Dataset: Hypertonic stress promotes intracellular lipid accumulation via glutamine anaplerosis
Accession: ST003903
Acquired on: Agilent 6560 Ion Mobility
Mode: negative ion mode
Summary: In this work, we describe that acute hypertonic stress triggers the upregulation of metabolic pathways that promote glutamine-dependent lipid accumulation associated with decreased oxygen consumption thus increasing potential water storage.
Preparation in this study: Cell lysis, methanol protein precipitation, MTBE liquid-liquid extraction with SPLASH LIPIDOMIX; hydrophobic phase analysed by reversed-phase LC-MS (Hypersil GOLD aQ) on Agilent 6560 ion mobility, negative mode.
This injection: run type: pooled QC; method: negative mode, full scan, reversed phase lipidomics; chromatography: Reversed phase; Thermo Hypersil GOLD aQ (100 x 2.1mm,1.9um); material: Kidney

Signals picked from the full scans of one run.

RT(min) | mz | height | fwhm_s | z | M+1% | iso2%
12.08 | 937.543 | 1.1e4 | 6 | - | - | -
12.08 | 646.481 | 9.0e3 | 6 | - | - | -
12.09 | 1572.116 | 1.3e4 | 7 | 1 | 88 | -
12.09 | 1529.079 | 9.3e3 | 14 | - | - | -
12.09 | 1546.100 | 8.7e3 | 5 | 1 | 94 | 99
12.11 | 534.489 | 2.0e4 | 7 | - | - | -
12.11 | 835.562 | 1.8e4 | 11 | - | - | -
12.11 | 1504.071 | 1.6e4 | 9 | 1 | 94 | 50
12.11 | 535.495 | 1.2e4 | 6 | - | - | -
12.11 | 871.054 | 9.2e3 | 61 | - | - | -
12.13 | 1496.086 | 2.4e4 | 8 | 1 | 84 | 45
12.13 | 1530.080 | 1.9e4 | 9 | 1 | 100 | 48
12.13 | 1611.105 | 1.8e4 | 7 | 1 | 95 | 61
12.13 | 1276.044 | 1.0e4 | 4 | 1 | 107 | -
12.13 | 1627.099 | 9.2e3 | 17 | 1 | 87 | -
12.13 | 917.057 | 8.0e3 | 67 | - | - | -
12.14 | 1481.088 | 2.1e4 | 6 | - | - | -
12.14 | 1541.098 | 1.3e4 | 9 | 1 | 92 | -
12.14 | 1495.059 | 8.4e3 | 6 | - | - | -
12.14 | 763.045 | 8.0e3 | 16 | - | - | -
12.16 | 751.515 | 2.1e4 | 6 | - | - | -
12.16 | 902.590 | 1.3e4 | 16 | 1 | 69 | -
12.16 | 848.573 | 1.2e4 | 10 | - | - | -
12.16 | 1502.065 | 7.9e3 | 5 | 1 | 106 | -
12.18 | 784.527 | 2.0e4 | 4 | - | - | -
12.18 | 1488.065 | 1.3e4 | 6 | 1 | 138 | -
12.18 | 670.481 | 1.2e4 | 25 | - | - | -
12.18 | 773.043 | 9.2e3 | 27 | - | - | -
12.18 | 564.543 | 9.1e3 | 6 | - | - | -
12.19 | 1601.085 | 2.4e4 | 11 | 1 | 86 | 58
12.19 | 677.608 | 1.6e4 | 29 | 1 | 52 | -
12.19 | 637.575 | 1.6e4 | 38 | 1 | 50 | -
12.19 | 806.586 | 9.4e3 | 7 | - | - | -
12.19 | 345.009 | 9.1e3 | 10 | - | - | -
12.19 | 789.046 | 8.9e3 | 12 | - | - | -
12.19 | 663.592 | 8.4e3 | 25 | - | - | -
12.19 | 495.442 | 8.2e3 | 10 | - | - | -
12.19 | 539.022 | 8.1e3 | 18 | - | - | -
12.19 | 304.997 | 8.1e3 | 8 | - | - | -
12.21 | 593.409 | 1.3e4 | 66 | - | - | -
12.21 | 565.552 | 1.2e4 | 12 | - | - | -
12.21 | 242.989 | 9.8e3 | 7 | - | - | -
12.21 | 1634.079 | 9.1e3 | 12 | 1 | 94 | -
12.21 | 887.055 | 8.6e3 | 60 | - | - | -
12.21 | 367.007 | 8.5e3 | 25 | - | - | -
12.21 | 325.000 | 8.4e3 | 7 | - | - | -
12.21 | 877.052 | 8.1e3 | 10 | - | - | -
12.21 | 797.046 | 8.1e3 | 23 | - | - | -
12.21 | 441.011 | 7.9e3 | 9 | - | - | -
12.23 | 801.049 | 9.6e3 | 7 | - | - | -
12.23 | 515.020 | 9.2e3 | 23 | - | - | -
12.23 | 361.009 | 9.1e3 | 10 | - | - | -
12.23 | 603.030 | 8.7e3 | 23 | - | - | -
12.23 | 333.007 | 8.5e3 | 12 | - | - | -
12.24 | 906.614 | 1.7e4 | 7 | 1 | 52 | -
12.24 | 753.045 | 9.7e3 | 68 | - | - | -
12.24 | 672.496 | 8.5e3 | 14 | - | - | -
12.24 | 359.006 | 8.5e3 | 21 | - | - | -
12.24 | 397.012 | 8.2e3 | 17 | - | - | -
12.24 | 425.011 | 7.9e3 | 10 | - | - | -
12.24 | 289.007 | 7.7e3 | 10 | - | - | -
12.26 | 1641.093 | 2.1e4 | 6 | 1 | 105 | -
12.26 | 593.550 | 1.9e4 | 9 | - | - | -
12.26 | 259.001 | 8.2e3 | 14 | - | - | -
12.26 | 1555.097 | 8.2e3 | 8 | 1 | 94 | -
12.26 | 597.030 | 7.8e3 | 10 | - | - | -
12.28 | 1565.066 | 1.8e4 | 6 | 1 | 96 | -
12.28 | 635.547 | 1.2e4 | 6 | - | - | -
12.28 | 1582.110 | 8.6e3 | 5 | - | - | -
12.28 | 796.542 | 8.0e3 | 7 | - | - | -
12.29 | 1634.132 | 1.9e4 | 6 | 1 | 93 | 52
12.29 | 1667.107 | 1.8e4 | 7 | 1 | 94 | 55
12.29 | 920.563 | 1.6e4 | 9 | 1 | 55 | -
12.29 | 673.484 | 1.4e4 | 11 | - | - | -
12.29 | 1506.085 | 1.3e4 | 4 | - | - | -
12.29 | 1382.814 | 1.1e4 | 6 | 1 | 85 | -
12.29 | 1543.108 | 9.2e3 | 16 | - | - | -
12.31 | 705.516 | 1.9e4 | 7 | 1 | 43 | -
12.31 | 691.508 | 1.3e4 | 13 | - | - | -
12.33 | 1520.080 | 1.0e4 | 7 | 1 | 108 | -
12.33 | 1492.093 | 8.0e3 | 16 | - | - | -
12.34 | 1611.134 | 1.4e4 | 14 | 1 | 63 | -
12.34 | 662.476 | 1.3e4 | 7 | - | - | -
12.34 | 731.530 | 1.2e4 | 17 | - | - | -
12.34 | 1444.047 | 1.1e4 | 4 | 1 | 98 | -
12.36 | 1547.093 | 1.5e4 | 10 | - | - | -
12.36 | 768.525 | 1.2e4 | 19 | - | - | -
12.36 | 699.499 | 9.1e3 | 13 | - | - | -
12.38 | 732.484 | 1.4e4 | 20 | 1 | 53 | -
12.39 | 849.564 | 1.6e4 | 13 | - | - | -
12.39 | 737.536 | 1.2e4 | 13 | - | - | -
12.39 | 1518.112 | 8.7e3 | 8 | - | - | -
12.39 | 1573.113 | 8.0e3 | 5 | - | - | -
12.41 | 1693.124 | 8.6e3 | 12 | 1 | 87 | 51
12.41 | 1625.067 | 8.2e3 | 6 | 1 | 94 | -
12.43 | 1391.058 | 2.3e4 | 7 | 1 | 79 | 40
12.44 | 1538.107 | 2.5e4 | 14 | 1 | 83 | -
12.44 | 1522.078 | 2.5e4 | 20 | 1 | 94 | -
12.44 | 1651.079 | 1.5e4 | 8 | 1 | 98 | 59
12.44 | 1575.063 | 1.0e4 | 7 | 1 | 89 | -
12.44 | 1426.126 | 8.0e3 | 5 | 1 | 82 | -
12.46 | 722.617 | 2.2e4 | 10 | 1 | 47 | -
12.46 | 850.618 | 1.8e4 | 10 | 1 | 55 | -
12.46 | 1502.143 | 1.3e4 | 9 | 1 | 100 | -
12.46 | 1520.274 | 1.2e4 | 6 | 1 | 87 | -
12.46 | 1573.146 | 9.6e3 | 6 | 1 | 90 | -
12.46 | 832.510 | 7.8e3 | 6 | - | - | -
12.48 | 1417.074 | 1.8e4 | 8 | 1 | 88 | 50
12.48 | 1564.118 | 1.7e4 | 15 | 1 | 90 | -
12.48 | 1513.052 | 1.4e4 | 7 | - | - | -
12.48 | 1601.068 | 1.3e4 | 8 | - | - | -
12.48 | 832.560 | 1.2e4 | 6 | 1 | 57 | -
12.48 | 848.545 | 9.1e3 | 16 | - | - | -
12.48 | 913.632 | 8.7e3 | 6 | - | - | -
12.49 | 698.557 | 2.5e4 | 8 | 1 | 54 | -
12.49 | 1567.086 | 2.3e4 | 13 | 1 | 93 | 48
12.49 | 675.535 | 1.8e4 | 7 | 1 | 57 | -
12.49 | 1583.056 | 1.1e4 | 6 | - | - | -
12.49 | 1599.180 | 8.8e3 | 7 | 1 | 79 | -
12.49 | 723.530 | 8.0e3 | 6 | - | - | -
12.51 | 1462.028 | 1.6e4 | 7 | 1 | 106 | -
12.51 | 1475.087 | 1.4e4 | 13 | 1 | 142 | -
12.51 | 1520.054 | 1.4e4 | 7 | 1 | 133 | -
12.53 | 798.558 | 2.3e4 | 12 | - | - | -
12.53 | 1609.068 | 1.9e4 | 8 | 1 | 106 | -
12.54 | 721.502 | 1.6e4 | 8 | - | - | -
12.54 | 1636.087 | 1.2e4 | 16 | - | - | -
12.54 | 1577.080 | 1.1e4 | 26 | 1 | 76 | -
12.54 | 585.485 | 8.7e3 | 5 | - | - | -
12.56 | 522.489 | 1.9e4 | 7 | 1 | 43 | -
12.56 | 929.536 | 1.5e4 | 21 | - | - | -
12.56 | 1271.015 | 1.4e4 | 5 | 1 | 89 | -
12.56 | 1603.099 | 9.3e3 | 26 | - | - | -
12.58 | 1420.039 | 1.7e4 | 17 | 1 | 85 | 47
12.58 | 840.516 | 9.3e3 | 6 | - | - | -
12.59 | 815.506 | 2.1e4 | 12 | - | - | -
12.61 | 794.535 | 2.5e4 | 13 | 1 | 48 | -
12.61 | 661.557 | 1.7e4 | 17 | 1 | 55 | -
12.61 | 649.561 | 1.2e4 | 10 | - | - | -
12.63 | 1653.128 | 8.5e3 | 5 | 1 | 104 | 75
12.64 | 1621.131 | 2.5e4 | 18 | 1 | 56 | -
12.64 | 1524.086 | 1.5e4 | 25 | - | - | -
12.64 | 697.038 | 7.8e3 | 27 | - | - | -
12.66 | 1566.118 | 1.6e4 | 23 | 1 | 78 | -
12.66 | 1646.127 | 1.5e4 | 26 | 1 | 56 | -
12.66 | 726.510 | 1.4e4 | 9 | 1 | 50 | -
12.66 | 904.577 | 1.4e4 | 15 | 1 | 64 | -
12.68 | 165.040 | 2.2e4 | 8 | - | - | -
12.68 | 239.059 | 1.7e4 | 7 | - | - | -
12.68 | 1456.064 | 9.4e3 | 5 | - | - | -
12.68 | 389.010 | 8.1e3 | 14 | - | - | -
12.68 | 689.035 | 7.9e3 | 7 | - | - | -
12.68 | 751.041 | 7.8e3 | 19 | - | - | -
12.68 | 489.018 | 7.8e3 | 12 | - | - | -
12.69 | 313.078 | 1.4e4 | 6 | - | - | -
12.69 | 841.522 | 1.2e4 | 11 | - | - | -
12.69 | 842.528 | 1.1e4 | 8 | - | - | -
12.69 | 832.511 | 1.0e4 | 11 | 1 | 66 | -
12.69 | 1549.098 | 9.8e3 | 28 | 1 | 67 | -
12.69 | 930.576 | 9.0e3 | 7 | - | - | -
12.69 | 357.004 | 9.0e3 | 14 | - | - | -
12.69 | 465.015 | 9.0e3 | 20 | - | - | -
12.69 | 319.003 | 8.7e3 | 13 | - | - | -
12.69 | 519.023 | 8.6e3 | 16 | - | - | -
12.69 | 511.021 | 8.4e3 | 20 | - | - | -
12.69 | 661.035 | 7.9e3 | 27 | - | - | -
12.69 | 457.016 | 7.9e3 | 10 | - | - | -
12.69 | 765.044 | 7.8e3 | 25 | - | - | -
12.71 | 782.496 | 2.6e4 | 12 | 1 | 42 | -
12.71 | 423.011 | 9.3e3 | 19 | - | - | -
12.71 | 651.033 | 9.0e3 | 22 | - | - | -
12.71 | 483.014 | 8.9e3 | 15 | - | - | -
12.71 | 569.026 | 8.8e3 | 23 | - | - | -
12.71 | 499.018 | 8.6e3 | 19 | - | - | -
12.71 | 481.014 | 8.2e3 | 9 | - | - | -
12.71 | 835.052 | 8.2e3 | 25 | - | - | -
12.71 | 577.027 | 8.2e3 | 48 | - | - | -
12.71 | 339.006 | 8.1e3 | 18 | - | - | -
12.71 | 743.041 | 8.1e3 | 50 | - | - | -
12.71 | 280.997 | 8.0e3 | 11 | - | - | -
12.71 | 487.020 | 7.9e3 | 21 | - | - | -
12.71 | 269.001 | 7.9e3 | 21 | - | - | -
12.71 | 509.022 | 7.8e3 | 23 | - | - | -
12.71 | 525.021 | 7.8e3 | 15 | - | - | -
12.71 | 831.049 | 7.8e3 | 23 | - | - | -
12.71 | 847.051 | 7.8e3 | 49 | - | - | -
12.73 | 732.515 | 2.1e4 | 9 | 1 | 48 | -
12.73 | 1518.081 | 2.0e4 | 9 | 1 | 93 | 63
12.73 | 594.511 | 1.1e4 | 9 | 1 | 58 | -
12.73 | 474.285 | 8.9e3 | 8 | - | - | -
12.73 | 351.005 | 8.6e3 | 17 | - | - | -
12.73 | 691.037 | 8.2e3 | 51 | - | - | -
12.73 | 741.041 | 8.0e3 | 39 | - | - | -
12.73 | 401.008 | 7.9e3 | 52 | - | - | -
12.73 | 625.032 | 7.9e3 | 20 | - | - | -
12.73 | 417.010 | 7.9e3 | 13 | - | - | -
12.73 | 587.027 | 7.9e3 | 49 | - | - | -
12.73 | 809.522 | 7.8e3 | 7 | - | - | -
12.74 | 607.566 | 1.3e4 | 13 | - | - | -
12.74 | 1492.067 | 1.3e4 | 10 | 1 | 80 | -
12.74 | 647.598 | 1.1e4 | 18 | - | - | -
12.74 | 1612.126 | 1.1e4 | 10 | 1 | 89 | -
12.74 | 735.650 | 8.6e3 | 50 | - | - | -
12.74 | 307.002 | 8.6e3 | 18 | - | - | -
12.74 | 431.012 | 8.1e3 | 23 | - | - | -
12.74 | 641.033 | 7.9e3 | 37 | - | - | -
12.76 | 665.608 | 2.3e4 | 34 | 1 | 44 | -
12.76 | 770.536 | 2.0e4 | 10 | - | - | -
12.76 | 1544.100 | 1.8e4 | 8 | 1 | 88 | 54
12.76 | 1570.125 | 1.7e4 | 18 | - | - | -
12.76 | 612.520 | 1.5e4 | 18 | - | - | -
12.76 | 758.527 | 1.4e4 | 22 | - | - | -
12.76 | 665.552 | 1.3e4 | 6 | - | - | -
12.76 | 589.556 | 9.1e3 | 7 | - | - | -
12.76 | 1629.123 | 8.7e3 | 19 | - | - | -
12.77 | 367.358 | 1.7e4 | 6 | - | - | -
12.77 | 1552.093 | 8.7e3 | 15 | 1 | 113 | -
12.81 | 1488.079 | 2.2e4 | 6 | 1 | 98 | 82
12.81 | 1589.179 | 2.2e4 | 9 | 1 | 99 | -
12.81 | 1454.066 | 1.9e4 | 9 | 1 | 88 | -
12.81 | 1511.057 | 1.5e4 | 14 | - | - | -
12.82 | 1583.175 | 1.8e4 | 20 | - | - | -
12.84 | 1484.036 | 1.7e4 | 10 | 1 | 83 | -
12.84 | 1539.136 | 1.6e4 | 14 | 1 | 137 | 107
12.84 | 1427.098 | 1.4e4 | 13 | 1 | 88 | 50
12.84 | 1464.055 | 1.2e4 | 34 | - | - | -
12.86 | 1527.139 | 2.4e4 | 9 | 1 | 95 | -
12.86 | 795.589 | 1.8e4 | 10 | - | - | -
12.86 | 1554.194 | 1.4e4 | 6 | - | - | -
12.86 | 1525.090 | 1.1e4 | 24 | 1 | 90 | -
12.86 | 746.573 | 9.5e3 | 6 | - | - | -
12.86 | 1619.192 | 9.5e3 | 9 | - | - | -
12.87 | 1433.069 | 1.5e4 | 6 | 1 | 85 | 49
12.87 | 1438.058 | 1.4e4 | 9 | 1 | 96 | -
12.87 | 1487.128 | 1.2e4 | 7 | - | - | -
12.87 | 833.578 | 1.2e4 | 8 | - | - | -
12.89 | 708.545 | 2.2e4 | 9 | - | - | -
12.89 | 1465.067 | 1.3e4 | 25 | - | - | -
12.89 | 1459.086 | 9.1e3 | 6 | 1 | 90 | -
12.91 | 1611.085 | 2.4e4 | 12 | 1 | 107 | -
12.91 | 1500.090 | 2.1e4 | 14 | - | - | -
12.91 | 1585.072 | 1.8e4 | 9 | - | - | -
12.91 | 1495.110 | 1.6e4 | 30 | - | - | -
12.91 | 1637.104 | 1.1e4 | 29 | 1 | 92 | -
12.92 | 1569.162 | 1.7e4 | 9 | - | - | -
12.92 | 1631.184 | 1.4e4 | 5 | - | - | -
12.92 | 1396.016 | 8.8e3 | 4 | 1 | 102 | -
12.92 | 858.544 | 8.3e3 | 13 | - | - | -
12.94 | 1613.104 | 1.8e4 | 14 | - | - | -
12.94 | 1491.092 | 1.7e4 | 18 | - | - | -
12.94 | 663.625 | 1.4e4 | 12 | 1 | 44 | -
12.94 | 1422.032 | 1.2e4 | 7 | 1 | 80 | -
12.94 | 1624.164 | 9.8e3 | 18 | 1 | 77 | -
12.96 | 1542.125 | 2.1e4 | 10 | - | - | -
12.96 | 929.536 | 1.6e4 | 9 | 1 | 55 | -
12.96 | 1575.131 | 7.9e3 | 12 | - | - | -
12.97 | 661.613 | 2.0e4 | 22 | 1 | 50 | -
12.97 | 1629.128 | 1.7e4 | 8 | 1 | 98 | -
12.97 | 1558.143 | 1.7e4 | 21 | - | - | -
12.97 | 1584.154 | 1.7e4 | 11 | 1 | 94 | 73
12.97 | 824.553 | 1.4e4 | 19 | - | - | -
12.97 | 1568.162 | 8.9e3 | 9 | - | - | -
12.97 | 1398.030 | 8.1e3 | 7 | - | - | -
12.99 | 1632.189 | 2.0e4 | 10 | 1 | 94 | 56
12.99 | 1570.151 | 1.9e4 | 13 | 1 | 95 | -
12.99 | 1596.153 | 1.6e4 | 13 | 1 | 98 | -
12.99 | 1450.062 | 1.3e4 | 10 | - | - | -
12.99 | 1496.106 | 1.2e4 | 18 | - | - | -
12.99 | 1451.090 | 1.2e4 | 12 | - | - | -
12.99 | 1512.074 | 9.3e3 | 17 | - | - | -
13.01 | 1466.090 | 2.4e4 | 21 | 1 | 99 | -
13.01 | 1440.076 | 2.0e4 | 14 | 1 | 98 | -
13.01 | 1554.128 | 1.8e4 | 10 | - | - | -
13.02 | 1648.176 | 7.9e3 | 9 | 1 | 94 | -
13.04 | 1505.133 | 2.1e4 | 26 | - | - | -
13.04 | 1288.054 | 1.4e4 | 5 | 1 | 82 | -
13.04 | 1622.165 | 1.3e4 | 14 | 1 | 100 | -
13.04 | 1489.147 | 1.2e4 | 7 | - | - | -
13.04 | 1262.041 | 1.1e4 | 4 | 1 | 104 | -
13.04 | 687.497 | 1.1e4 | 5 | - | - | -
13.04 | 594.511 | 9.7e3 | 12 | 1 | 59 | -
13.04 | 612.521 | 8.7e3 | 5 | - | - | -
13.06 | 1515.161 | 1.9e4 | 14 | 1 | 87 | -
13.06 | 1521.124 | 1.6e4 | 27 | - | - | -
13.06 | 1452.095 | 1.2e4 | 15 | 1 | 103 | -
13.06 | 144.992 | 9.7e3 | 6 | - | - | -
13.06 | 1428.095 | 8.6e3 | 8 | 1 | 88 | -
13.07 | 1300.074 | 1.1e4 | 5 | 1 | 91 | -
13.09 | 1681.157 | 2.1e4 | 9 | 1 | 96 | 59
13.09 | 1454.110 | 2.1e4 | 11 | 1 | 91 | 54
13.09 | 1390.063 | 1.3e4 | 9 | 1 | 94 | 99
13.09 | 808.513 | 1.2e4 | 19 | - | - | -
13.11 | 1655.135 | 2.2e4 | 21 | 1 | 96 | 58
13.11 | 1603.114 | 1.9e4 | 9 | 1 | 107 | -
13.11 | 1416.076 | 1.7e4 | 15 | 1 | 89 | 61
13.11 | 1458.088 | 1.7e4 | 21 | 1 | 88 | -
13.11 | 1639.121 | 1.5e4 | 11 | - | - | -
13.11 | 1642.169 | 1.2e4 | 7 | - | - | -
13.11 | 1563.089 | 1.1e4 | 5 | 1 | 80 | -
13.11 | 883.597 | 1.1e4 | 8 | - | - | -
13.12 | 1671.139 | 2.4e4 | 8 | 1 | 102 | 63
13.12 | 1697.154 | 1.5e4 | 10 | 1 | 100 | -
13.12 | 850.593 | 1.5e4 | 14 | 1 | 56 | -
13.12 | 1587.101 | 1.4e4 | 23 | 1 | 104 | 91
13.12 | 1649.093 | 8.6e3 | 5 | 1 | 101 | -
13.12 | 713.517 | 7.7e3 | 7 | - | - | -
13.14 | 1631.140 | 2.4e4 | 10 | - | - | -
13.14 | 391.005 | 8.1e3 | 17 | - | - | -
13.16 | 1637.100 | 1.7e4 | 8 | 1 | 96 | -
13.16 | 649.612 | 1.4e4 | 24 | - | - | -
13.16 | 703.040 | 8.5e3 | 53 | - | - | -
13.16 | 723.650 | 7.8e3 | 13 | - | - | -
13.17 | 914.644 | 1.6e4 | 6 | 1 | 54 | -
13.17 | 431.012 | 7.9e3 | 15 | - | - | -
13.17 | 817.048 | 7.8e3 | 17 | - | - | -
13.17 | 757.044 | 7.8e3 | 27 | - | - | -
13.19 | 874.584 | 2.6e4 | 23 | - | - | -
13.19 | 835.590 | 2.3e4 | 9 | - | - | -
13.19 | 605.587 | 1.9e4 | 9 | 1 | 42 | -
13.19 | 593.409 | 1.6e4 | 18 | 1 | 42 | -
13.19 | 693.637 | 1.4e4 | 13 | - | - | -
13.19 | 787.046 | 8.5e3 | 18 | - | - | -
13.19 | 465.016 | 8.1e3 | 23 | - | - | -
13.19 | 547.023 | 8.1e3 | 46 | - | - | -
13.19 | 399.009 | 8.0e3 | 46 | - | - | -
13.19 | 673.035 | 8.0e3 | 14 | - | - | -
13.19 | 725.041 | 7.8e3 | 12 | - | - | -
13.21 | 679.622 | 1.8e4 | 20 | 1 | 47 | -
13.21 | 755.543 | 1.3e4 | 15 | - | - | -
13.22 | 906.621 | 2.5e4 | 5 | 1 | 63 | -
13.22 | 922.578 | 2.0e4 | 7 | 1 | 58 | -
13.22 | 824.574 | 1.9e4 | 11 | - | - | -
13.22 | 858.590 | 1.8e4 | 9 | 1 | 67 | -
13.22 | 852.605 | 1.0e4 | 6 | 1 | 72 | -
13.22 | 1419.094 | 9.4e3 | 13 | - | - | -
13.22 | 1517.091 | 8.1e3 | 6 | - | - | -
13.24 | 640.624 | 2.3e4 | 9 | 1 | 43 | -
13.24 | 1462.876 | 1.7e4 | 6 | 1 | 86 | -
13.24 | 1602.151 | 1.5e4 | 6 | 1 | 97 | -
13.24 | 799.552 | 1.2e4 | 6 | - | - | -
13.26 | 1533.156 | 1.3e4 | 6 | - | - | -
13.27 | 1588.151 | 1.5e4 | 6 | 1 | 88 | -
13.27 | 1647.142 | 1.4e4 | 7 | 1 | 98 | -
13.27 | 1642.184 | 1.2e4 | 6 | - | - | -
13.27 | 1673.156 | 7.9e3 | 7 | - | - | -
13.29 | 886.606 | 2.3e4 | 9 | - | - | -
13.29 | 860.589 | 1.6e4 | 12 | - | - | -
13.29 | 846.549 | 1.4e4 | 7 | - | - | -
13.29 | 1514.124 | 8.3e3 | 15 | - | - | -
13.31 | 1632.140 | 2.2e4 | 21 | 1 | 96 | 51
13.31 | 690.508 | 2.0e4 | 8 | 1 | 40 | -
13.31 | 796.549 | 1.5e4 | 10 | - | - | -
13.31 | 185.118 | 9.2e3 | 4 | - | - | -
13.32 | 185.366 | 9.1e3 | 9 | - | - | -
13.34 | 194.583 | 1.8e4 | 7 | - | - | -
13.34 | 1450.084 | 1.8e4 | 8 | 1 | 93 | 47
13.34 | 194.835 | 1.7e4 | 7 | 2 | 41 | -
13.34 | 195.087 | 1.1e4 | 7 | - | - | -
13.34 | 194.331 | 9.8e3 | 7 | - | - | -
13.36 | 201.158 | 1.5e4 | 7 | - | - | -
13.36 | 201.668 | 9.9e3 | 7 | - | - | -
13.36 | 172.944 | 8.7e3 | 6 | - | - | -
13.36 | 173.185 | 8.5e3 | 6 | - | - | -
13.37 | 1434.070 | 2.2e4 | 11 | 1 | 87 | 49
13.37 | 201.413 | 1.4e4 | 8 | - | - | -
13.37 | 179.237 | 1.2e4 | 8 | - | - | -
13.37 | 179.481 | 1.2e4 | 8 | - | - | -
13.37 | 178.993 | 8.3e3 | 10 | - | - | -
13.37 | 179.726 | 7.7e3 | 6 | - | - | -
13.39 | 784.511 | 1.8e4 | 11 | 1 | 51 | -
13.39 | 239.059 | 1.7e4 | 7 | - | - | -
13.39 | 1493.085 | 9.9e3 | 7 | - | - | -
13.39 | 185.614 | 9.1e3 | 9 | - | - | -
13.39 | 185.861 | 8.5e3 | 9 | - | - | -
13.39 | 207.815 | 8.2e3 | 7 | - | - | -
13.41 | 1658.152 | 1.2e4 | 12 | 1 | 104 | 63
13.42 | 772.585 | 1.4e4 | 7 | 1 | 46 | -
13.42 | 1488.107 | 1.0e4 | 15 | 1 | 43 | -
13.42 | 638.537 | 9.6e3 | 6 | 1 | 58 | -
13.42 | 176.998 | 9.0e3 | 12 | - | - | -
13.42 | 1473.122 | 8.8e3 | 7 | 1 | 87 | 49
13.44 | 1675.170 | 2.0e4 | 8 | 1 | 92 | 55
13.44 | 144.992 | 1.4e4 | 8 | - | - | -
13.44 | 635.596 | 1.3e4 | 29 | 1 | 38 | -
13.44 | 129.019 | 1.1e4 | 40 | - | - | -
13.44 | 173.045 | 1.1e4 | 17 | - | - | -
13.44 | 785.577 | 9.2e3 | 16 | - | - | -
13.44 | 209.003 | 8.6e3 | 12 | - | - | -
13.46 | 145.050 | 9.0e3 | 12 | - | - | -
13.47 | 1495.106 | 1.5e4 | 31 | - | - | -
13.47 | 827.620 | 1.5e4 | 9 | 1 | 61 | -
13.47 | 1238.041 | 9.1e3 | 8 | 1 | 80 | -
13.49 | 106.476 | 1.1e4 | 7 | - | - | -
13.49 | 106.675 | 9.8e3 | 6 | - | - | -
13.49 | 117.019 | 8.0e3 | 12 | - | - | -
13.50 | 1252.053 | 9.8e3 | 9 | 1 | 103 | 41
13.52 | 1390.125 | 2.0e4 | 10 | 1 | 96 | 101
13.52 | 1102.048 | 1.3e4 | 7 | 1 | 85 | 37
13.52 | 593.527 | 9.1e3 | 9 | - | - | -
13.52 | 1308.080 | 8.3e3 | 8 | - | - | -
